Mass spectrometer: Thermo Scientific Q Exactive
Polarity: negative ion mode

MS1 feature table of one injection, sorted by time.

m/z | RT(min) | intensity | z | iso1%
146.063 | 1.03 | 1.5e5 | - | -
260.017 | 1.04 | 2.0e5 | - | -
223.044 | 1.05 | 1.5e5 | - | -
224.040 | 1.06 | 5.4e5 | - | -
302.018 | 1.13 | 2.3e5 | - | -
208.934 | 1.23 | 5.2e5 | - | -
232.979 | 1.28 | 1.5e5 | - | -
144.975 | 1.46 | 2.9e5 | - | -
195.906 | 1.47 | 2.4e5 | 1 | 11
272.883 | 1.47 | 2.1e5 | - | -
276.931 | 1.47 | 3.7e5 | - | -
181.009 | 1.47 | 3.4e5 | - | -
100.986 | 1.48 | 4.4e5 | - | -
336.898 | 1.48 | 2.6e5 | 1 | 25
165.020 | 1.48 | 2.1e5 | 1 | 9
114.936 | 1.49 | 5.0e5 | - | -
154.947 | 1.49 | 3.3e5 | - | -
196.994 | 1.49 | 4.4e5 | - | -
258.921 | 1.49 | 2.8e5 | - | -
119.976 | 1.49 | 2.2e5 | - | -
300.968 | 1.49 | 1.7e5 | - | -
159.009 | 1.49 | 1.5e5 | - | -
162.960 | 1.49 | 1.4e5 | - | -
144.045 | 1.50 | 4.0e5 | 1 | 9
166.016 | 1.50 | 2.0e5 | - | -
72.993 | 1.51 | 2.6e5 | - | -
114.926 | 1.52 | 1.2e5 | - | -
235.953 | 1.54 | 6.6e5 | - | -
101.981 | 1.54 | 3.3e5 | - | -
339.927 | 1.54 | 2.1e5 | - | -
123.989 | 1.54 | 1.7e5 | - | -
143.991 | 1.54 | 1.6e5 | - | -
278.000 | 1.54 | 1.4e5 | - | -
103.015 | 1.56 | 7.8e5 | - | -
124.984 | 1.56 | 3.1e5 | - | -
231.943 | 1.56 | 1.5e5 | - | -
74.024 | 1.57 | 3.4e5 | - | -
116.035 | 1.57 | 1.2e5 | - | -
234.098 | 1.57 | 1.3e5 | - | -
72.009 | 1.59 | 4.4e5 | - | -
179.038 | 1.60 | 5.1e5 | - | -
122.025 | 1.66 | 1.6e5 | - | -
130.087 | 1.72 | 1.6e5 | - | -
146.046 | 1.72 | 1.4e5 | - | -
92.975 | 1.75 | 3.1e5 | - | -
71.013 | 1.77 | 2.0e5 | - | -
118.918 | 1.82 | 1.8e5 | - | -
498.930 | 1.87 | 2.3e5 | - | -
273.127 | 1.87 | 4.9e5 | 2 | 26
489.277 | 1.89 | 3.9e5 | 1 | 31
340.967 | 1.92 | 1.5e5 | - | -
217.976 | 1.93 | 1.9e5 | - | -
735.119 | 1.94 | 1.2e5 | - | -
607.094 | 1.94 | 4.9e5 | 1 | 21
259.111 | 1.94 | 2.5e5 | - | -
243.069 | 1.94 | 1.7e5 | - | -
315.109 | 1.94 | 1.7e5 | 2 | 36
280.117 | 1.94 | 1.7e5 | - | -
201.004 | 1.94 | 1.5e5 | - | -
265.148 | 1.95 | 8.4e5 | 1 | 13
295.111 | 1.95 | 4.4e5 | 2 | 35
671.107 | 1.95 | 3.0e5 | 1 | 22
312.973 | 1.95 | 1.9e5 | - | -
289.057 | 1.95 | 1.2e5 | - | -
148.952 | 1.95 | 1.2e5 | - | -
294.982 | 1.95 | 4.7e5 | - | -
259.064 | 1.95 | 2.9e5 | - | -
344.979 | 1.95 | 1.8e5 | - | -
362.969 | 1.95 | 1.4e5 | - | -
543.082 | 1.96 | 3.4e5 | 1 | 21
305.049 | 1.96 | 3.1e5 | - | -
239.997 | 1.96 | 2.3e5 | - | -
268.983 | 1.96 | 2.0e5 | - | -
289.130 | 1.96 | 1.7e5 | - | -
309.174 | 1.96 | 1.6e5 | - | -
293.179 | 1.97 | 2.5e5 | - | -
168.989 | 1.97 | 2.1e5 | - | -
386.164 | 1.97 | 1.7e5 | - | -
105.920 | 1.98 | 3.5e5 | - | -
106.041 | 1.98 | 8.2e5 | - | -
290.083 | 1.99 | 2.0e5 | 2 | 35
218.986 | 1.99 | 1.8e5 | - | -
387.185 | 1.99 | 1.6e5 | - | -
262.976 | 1.99 | 1.5e5 | - | -
250.145 | 1.99 | 8.2e5 | 1 | 16
484.172 | 1.99 | 5.8e5 | - | -
479.069 | 1.99 | 3.1e5 | - | -
281.124 | 1.99 | 2.9e5 | - | -
372.148 | 1.99 | 1.9e5 | - | -
373.169 | 1.99 | 1.6e5 | - | -
493.085 | 1.99 | 1.5e5 | - | -
249.149 | 1.99 | 1.4e5 | - | -
281.059 | 2.00 | 6.2e5 | 2 | 26
187.007 | 2.00 | 3.6e5 | - | -
309.127 | 2.00 | 1.6e5 | - | -
299.148 | 2.00 | 1.7e5 | - | -
212.002 | 2.00 | 1.5e5 | - | -
212.979 | 2.01 | 1.7e5 | - | -
298.156 | 2.01 | 6.5e5 | - | -
315.136 | 2.01 | 2.5e5 | - | -
